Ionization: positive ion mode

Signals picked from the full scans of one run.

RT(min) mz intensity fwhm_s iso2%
0.19 113.962 4.9e1 26 -
0.21 117.932 1.8e1 6 -
0.24 143.956 2.2e1 21 -
0.25 186.954 2.6e1 9 -
0.26 145.930 2.7e1 7 -
0.43 158.958 8.5e1 13 -
0.44 186.953 2.7e1 4 -
0.46 130.967 3.7e1 4 -
0.56 145.925 2.3e1 3 -
0.56 139.961 1.9e1 8 -
0.63 186.954 2.7e1 7 -
0.64 117.931 2.1e1 5 -
0.65 113.963 4.3e1 9 -
0.68 146.161 4.8e1 3 -
0.69 153.028 3.0e1 4 -
0.70 754.845 7.8e1 3 -
0.70 450.894 7.3e1 3 -
0.70 416.866 6.6e1 5 -
0.70 760.823 2.4e1 3 -
0.70 856.804 2.0e1 3 -
0.70 536.882 2.0e1 4 -
0.70 1041.767 1.8e1 3 -
0.70 156.012 1.7e1 3 -
0.71 496.901 7.1e1 4 -
0.71 869.808 6.6e1 3 -
0.71 582.876 6.1e1 3 -
0.71 497.901 6.0e1 4 -
0.71 100.023 5.6e1 4 -
0.71 752.851 5.5e1 3 -
0.71 728.832 4.9e1 3 -
0.71 116.985 4.0e1 3 -
0.71 703.774 3.6e1 4 -
0.71 872.796 3.5e1 3 -
0.71 783.803 3.5e1 4 -
0.71 787.801 3.3e1 3 -
0.71 115.987 3.2e1 4 -
0.71 105.004 3.2e1 4 -
0.71 788.793 1.8e1 3 -
0.71 1013.769 1.6e1 4 -
0.71 1128.729 1.5e1 4 -
0.72 231.920 8.2e1 4 -
0.72 528.874 7.8e1 4 -
0.72 702.783 6.2e1 4 -
0.72 215.910 6.1e1 4 -
0.72 868.830 5.8e1 3 -
0.72 451.898 5.7e1 5 -
0.72 785.803 5.3e1 4 -
0.72 443.864 5.3e1 3 -
0.72 726.842 5.1e1 2 -
0.72 454.886 4.6e1 3 -
0.72 867.835 4.5e1 3 -
0.72 110.677 4.4e1 3 -
0.72 298.937 4.4e1 4 -
0.72 483.842 4.3e1 4 -
0.72 445.820 4.2e1 3 -
0.72 499.888 4.2e1 3 -
0.72 263.927 4.0e1 4 -
0.72 301.894 3.7e1 4 -
0.72 123.039 3.0e1 4 -
0.72 813.321 2.9e1 2 -
0.72 484.825 2.6e1 3 -
0.72 243.000 2.4e1 3 -
0.72 354.931 2.3e1 2 -
0.73 452.890 8.5e1 5 -
0.73 255.940 7.9e1 4 -
0.73 441.864 7.2e1 3 -
0.73 756.825 6.3e1 4 -
0.73 753.839 5.0e1 4 -
0.73 110.314 4.8e1 3 -
0.73 899.784 3.7e1 3 -
0.73 682.811 3.1e1 3 -
0.74 481.844 3.8e1 3 -
0.74 132.996 3.5e1 4 -
0.74 110.765 2.6e1 4 -
0.74 149.948 2.0e1 2 -
0.79 1048.434 7.2e1 3 -
0.79 358.830 7.6e1 4 -
0.79 610.703 6.9e1 3 -
0.79 207.891 6.9e1 3 -
0.84 348.770 8.2e1 3 -
0.84 336.943 4.7e1 4 -
0.84 176.890 3.6e1 4 -
0.85 131.050 7.4e1 3 -
0.85 223.969 5.3e1 3 -
0.85 133.058 2.7e1 4 -
0.85 120.063 6.5e1 3 -
0.87 203.051 6.4e1 4 -
0.89 564.195 5.1e1 2 -
0.91 193.068 6.6e1 2 -
0.91 111.041 5.8e1 2 -
0.92 189.035 3.6e1 3 -
0.92 157.009 2.5e1 6 -
0.92 104.067 2.0e1 8 -
0.93 136.060 8.5e1 2 -
0.93 514.118 8.0e1 4 -
0.93 686.233 5.6e1 2 -
0.93 204.082 5.0e1 4 -
0.93 115.037 3.9e1 4 -
0.93 1569.953 3.0e1 3 -
0.93 475.172 2.3e1 5 -
